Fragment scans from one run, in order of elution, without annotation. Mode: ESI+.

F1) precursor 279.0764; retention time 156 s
92.0147,29; 108.0122,66; 122.0412,8; 124.0572,100; 125.0596,7; 155.9857,43; 186.0108,26; 204.0231,55; 213.0937,22; 279.0762,12

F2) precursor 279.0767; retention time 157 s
92.0145,24; 108.0121,64; 122.0407,8; 124.0570,100; 125.0606,6; 155.9857,45; 186.0110,23; 204.0230,52; 213.0941,22; 279.0768,12

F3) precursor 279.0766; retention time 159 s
92.0151,27; 95.0262,7; 108.0121,59; 122.0415,9; 124.0572,100; 155.9858,39; 186.0103,26; 204.0233,50; 213.0938,20; 279.0761,10

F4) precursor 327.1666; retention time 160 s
99.0139,6; 105.0359,5; 137.0280,5; 153.0269,6; 163.0493,5; 175.0581,5; 181.0624,4; 187.0842,4; 325.1530,18; 327.1663,100

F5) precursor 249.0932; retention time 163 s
91.0194,8; 119.0187,5; 131.0563,10; 133.0023,13; 151.0134,19; 175.0186,7; 179.0108,25; 193.0261,7; 207.0075,100; 208.0134,9

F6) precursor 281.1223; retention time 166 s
91.0199,8; 163.0133,7; 186.0126,9; 203.9863,16; 204.0240,11; 219.0111,19; 263.0028,100; 264.0081,7; 265.9863,7; 281.1195,10

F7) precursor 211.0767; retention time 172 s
105.0365,6; 122.0083,6; 123.0509,5; 124.0210,14; 137.0317,10; 165.0299,100; 165.0683,8; 167.0350,5; 185.0477,6; 193.0688,5

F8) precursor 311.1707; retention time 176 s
103.0203,3; 119.0568,4; 120.0509,11; 123.0551,3; 157.0730,4; 185.0757,3; 207.1161,4; 309.1187,6; 309.1537,5; 311.1706,100

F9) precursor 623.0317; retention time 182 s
331.9428,11; 393.9632,20; 413.9698,14; 415.9656,13; 455.9822,17; 475.9891,20; 477.9850,35; 540.0035,88; 558.0151,31; 623.0317,100

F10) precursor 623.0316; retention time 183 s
331.9430,11; 393.9629,19; 413.9700,13; 415.9661,13; 455.9823,18; 475.9893,21; 477.9851,38; 540.0038,92; 558.0148,32; 623.0314,100

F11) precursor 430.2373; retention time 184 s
81.0331,5; 99.0103,4; 102.0581,7; 115.0079,10; 123.0870,15; 159.0401,35; 216.1036,100; 217.1060,14; 242.1226,7; 430.2389,10

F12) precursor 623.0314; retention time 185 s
331.9429,12; 393.9631,20; 413.9707,14; 415.9663,13; 455.9819,18; 475.9897,20; 477.9853,32; 540.0040,87; 558.0151,30; 623.0317,100

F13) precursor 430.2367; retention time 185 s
81.0332,5; 102.0566,11; 115.0093,16; 123.0875,22; 159.0402,43; 176.0693,5; 216.1027,100; 217.1084,16; 242.1220,9; 430.2342,9

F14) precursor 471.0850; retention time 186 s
151.0154,9; 161.0719,7; 185.0204,11; 308.0165,32; 309.0219,34; 341.1201,7; 468.3020,16; 469.2046,7; 469.2573,8; 471.0843,100

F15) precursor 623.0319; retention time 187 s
331.9433,13; 393.9618,22; 413.9712,14; 415.9654,12; 455.9824,21; 475.9897,22; 477.9849,39; 540.0039,96; 558.0145,31; 623.0316,100

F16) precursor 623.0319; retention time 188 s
331.9436,11; 393.9625,18; 413.9700,11; 415.9641,13; 455.9815,15; 475.9893,18; 477.9845,34; 540.0032,87; 558.0145,27; 623.0308,100

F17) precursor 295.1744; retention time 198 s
93.0359,7; 107.0531,6; 109.0338,11; 129.0411,6; 131.0580,6; 145.0743,7; 175.0879,8; 185.1101,6; 293.1596,11; 295.1747,100

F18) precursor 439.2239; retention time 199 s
145.0757,4; 165.0621,3; 175.0919,3; 184.0501,4; 277.1626,5; 369.1780,12; 370.1787,3; 437.2109,7; 437.2413,7; 439.2235,100

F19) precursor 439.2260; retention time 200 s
109.0689,4; 120.0513,4; 259.1510,8; 277.1631,4; 279.1203,4; 369.1767,6; 437.1996,10; 437.2399,12; 437.2965,5; 439.2247,100

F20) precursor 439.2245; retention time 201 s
119.0554,3; 171.0925,3; 203.0333,7; 241.1023,3; 259.1490,7; 277.1616,5; 369.1773,12; 437.2075,8; 437.2375,6; 439.2243,100

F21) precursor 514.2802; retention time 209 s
125.9930,21; 208.0425,23; 211.1272,18; 227.1249,12; 253.1445,20; 335.2257,100; 336.2283,28; 353.2397,25; 460.2459,12; 478.2558,12

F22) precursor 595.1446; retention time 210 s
119.0196,4; 147.0171,100; 148.0208,11; 285.0612,3; 287.0419,35; 288.0453,8; 291.0748,9; 593.2405,3; 593.2936,4; 593.3238,4

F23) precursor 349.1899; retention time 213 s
145.0752,16; 159.0554,24; 161.0351,32; 173.0721,16; 187.0902,15; 201.0709,100; 202.0728,19; 213.0699,17; 227.0886,40; 329.1650,27

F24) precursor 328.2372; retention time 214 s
95.0524,16; 105.0366,5; 112.0812,6; 119.0545,5; 130.0936,100; 138.1018,6; 166.0988,24; 184.1111,33; 201.0704,10; 202.1220,9

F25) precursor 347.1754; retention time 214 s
159.0551,26; 161.0347,29; 171.0561,11; 185.0737,10; 201.0702,100; 202.0735,12; 213.0711,16; 227.0882,34; 283.1553,12; 329.1636,22

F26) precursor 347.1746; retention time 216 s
145.0750,16; 159.0557,28; 161.0346,26; 187.0900,16; 201.0699,100; 202.0732,18; 213.0721,18; 227.0872,43; 283.1550,14; 329.1632,24

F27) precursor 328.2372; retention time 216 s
95.0510,17; 121.0715,13; 125.0667,13; 149.0703,12; 166.0979,52; 184.1106,100; 185.1129,12; 201.0694,11; 202.1223,22; 212.1447,14

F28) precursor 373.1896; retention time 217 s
95.0520,6; 100.9386,6; 105.0371,11; 107.0525,8; 133.0729,6; 147.0529,6; 175.0515,8; 297.1778,7; 371.1879,8; 373.1889,100

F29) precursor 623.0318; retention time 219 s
393.9626,18; 413.9695,13; 415.9663,13; 455.9827,18; 475.9889,19; 477.9854,34; 540.0038,88; 541.0045,10; 558.0144,30; 623.0316,100

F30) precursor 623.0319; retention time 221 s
393.9631,19; 413.9699,13; 415.9647,12; 455.9815,20; 475.9894,21; 477.9837,31; 540.0029,88; 541.0068,11; 558.0151,27; 623.0317,100

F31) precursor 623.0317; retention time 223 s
393.9623,21; 413.9700,14; 415.9656,12; 455.9828,18; 475.9892,20; 477.9845,34; 540.0036,98; 541.0067,10; 558.0145,30; 623.0313,100

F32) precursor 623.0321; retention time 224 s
331.9432,11; 393.9639,21; 413.9696,14; 415.9656,10; 455.9823,19; 475.9888,20; 477.9854,33; 540.0039,88; 558.0154,30; 623.0317,100

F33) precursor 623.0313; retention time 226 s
331.9430,11; 393.9620,21; 413.9697,13; 415.9658,14; 455.9817,18; 475.9889,20; 477.9848,36; 540.0039,88; 558.0150,30; 623.0317,100

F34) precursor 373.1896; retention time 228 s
81.0312,10; 105.0363,8; 107.0532,16; 121.0701,8; 145.0744,10; 161.1089,8; 171.0906,8; 315.1486,9; 371.1719,10; 373.1917,100

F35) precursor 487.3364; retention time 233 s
95.0505,15; 107.0526,12; 145.0732,13; 173.1107,14; 187.1271,16; 453.3292,13; 469.3272,19; 471.3418,13; 485.2828,14; 487.3376,100

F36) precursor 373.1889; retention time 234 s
95.0515,5; 107.0524,5; 109.0693,4; 121.0710,4; 133.0732,5; 147.0862,4; 251.1633,6; 357.1909,7; 371.1739,9; 373.1898,100

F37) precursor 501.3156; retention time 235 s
145.0749,26; 147.0908,19; 161.1090,20; 173.1089,31; 189.1419,23; 464.2775,22; 465.2815,19; 499.2628,34; 499.2948,40; 501.3127,100

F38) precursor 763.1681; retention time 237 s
147.0178,51; 148.0207,6; 169.0008,8; 309.0262,4; 313.0580,2; 331.0670,3; 477.1112,100; 478.1149,33; 479.1190,9; 763.1672,13

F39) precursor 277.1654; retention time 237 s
93.0354,16; 105.0374,18; 109.0332,39; 121.0709,100; 123.0506,68; 139.0839,32; 157.0752,15; 173.1089,24; 213.1438,31; 231.1561,41

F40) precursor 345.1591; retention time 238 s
155.0600,7; 157.0758,14; 177.0316,13; 217.0667,100; 218.0701,16; 229.0671,13; 243.0838,22; 253.1426,14; 299.1506,10; 345.1604,11

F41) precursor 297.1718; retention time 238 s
131.0561,29; 145.0744,100; 155.0603,46; 195.0959,79; 209.1124,34; 236.1388,46; 237.1429,35; 251.1621,33; 282.1470,36; 297.1696,32

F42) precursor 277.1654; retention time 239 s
95.0517,23; 109.0326,61; 121.0707,100; 123.0501,98; 139.0835,30; 161.1062,17; 173.1083,30; 213.1431,28; 231.1559,49; 277.1638,19

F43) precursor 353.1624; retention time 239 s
121.0706,11; 145.0758,9; 157.0762,10; 159.0911,16; 163.0851,9; 175.0902,10; 269.1730,10; 287.1860,11; 351.2003,17; 353.1634,100

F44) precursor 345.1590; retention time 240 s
155.0593,11; 157.0766,18; 177.0311,14; 203.0850,10; 217.0662,100; 218.0696,17; 229.0668,11; 243.0845,26; 253.1428,17; 299.1510,10

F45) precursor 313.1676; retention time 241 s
119.0564,14; 131.0578,27; 145.0377,17; 147.0550,19; 159.0559,100; 160.0594,17; 161.0738,14; 185.0736,27; 252.1356,18; 313.1660,24

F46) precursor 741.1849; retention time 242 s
91.0196,3; 119.0183,6; 147.0172,100; 148.0215,12; 184.0492,3; 287.0403,12; 288.0439,3; 455.1311,2

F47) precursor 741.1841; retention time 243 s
119.0190,5; 147.0173,100; 148.0208,11; 165.0306,6; 287.0414,27; 288.0449,5

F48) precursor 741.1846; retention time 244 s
119.0182,5; 147.0172,100; 148.0205,10; 165.0301,5; 287.0410,27; 288.0446,5

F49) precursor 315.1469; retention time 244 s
149.0704,8; 157.0397,8; 171.0567,9; 187.0529,100; 188.0566,11; 199.0545,16; 213.0713,23; 227.1243,5; 269.1375,5; 315.1474,5

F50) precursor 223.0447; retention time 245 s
73.0075,9; 91.0195,6; 169.0118,7; 190.9797,69; 194.9733,6; 207.0120,69; 208.0127,9; 208.9906,100; 209.9919,13; 210.9889,9

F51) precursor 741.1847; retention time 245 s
119.0184,5; 147.0172,100; 148.0206,10; 165.0297,4; 287.0417,26; 288.0440,3

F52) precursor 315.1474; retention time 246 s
123.0872,12; 149.0692,23; 171.0564,15; 187.0531,100; 188.0560,12; 197.1113,15; 199.0554,16; 213.0701,25; 253.1794,11; 271.1904,17

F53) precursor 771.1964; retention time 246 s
145.0026,9; 147.0174,53; 148.0198,4; 177.0312,100; 178.0354,9; 184.0521,3; 287.0396,28; 288.0454,6; 317.0526,6; 403.2002,3

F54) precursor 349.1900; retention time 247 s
145.0736,19; 165.0657,31; 186.0827,32; 187.0534,100; 213.1084,18; 255.1584,49; 301.1674,35; 315.1477,68; 316.1907,32; 347.1752,35

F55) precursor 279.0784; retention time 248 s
91.0195,2; 153.0458,2; 154.0527,2; 171.0125,3; 173.0279,12; 201.0255,100; 202.0296,14; 219.0377,68; 220.0418,8; 279.0784,91

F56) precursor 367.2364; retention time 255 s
95.0506,4; 103.0195,4; 107.0535,5; 145.0741,5; 147.0901,4; 181.0652,5; 195.0748,6; 263.1082,5; 365.1817,10; 367.2371,100

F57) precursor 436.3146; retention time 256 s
81.0326,3; 105.0364,3; 119.0537,3; 133.0721,3; 145.0741,3; 159.0914,5; 171.0934,3; 201.1436,3; 434.3024,5; 436.3150,100

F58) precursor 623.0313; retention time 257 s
331.9434,10; 393.9627,20; 413.9694,12; 415.9668,10; 455.9821,16; 475.9897,20; 477.9844,35; 540.0038,92; 558.0146,26; 623.0323,100

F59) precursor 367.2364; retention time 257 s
95.0519,6; 123.0853,7; 145.0729,6; 147.0903,6; 157.0745,9; 181.0608,6; 195.0748,7; 253.1768,10; 365.2213,8; 367.2367,100

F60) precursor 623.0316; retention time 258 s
393.9624,22; 413.9696,11; 415.9653,13; 455.9817,17; 475.9891,19; 477.9847,33; 540.0035,84; 541.0071,11; 558.0142,29; 623.0321,100

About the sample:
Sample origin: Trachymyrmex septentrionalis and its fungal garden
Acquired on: impact HD
Run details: latitude and longitude as deposited: 34.58 N, 78.45 W; material: fungus garden; extract: dichloromethane:methanol 2:1
Dataset: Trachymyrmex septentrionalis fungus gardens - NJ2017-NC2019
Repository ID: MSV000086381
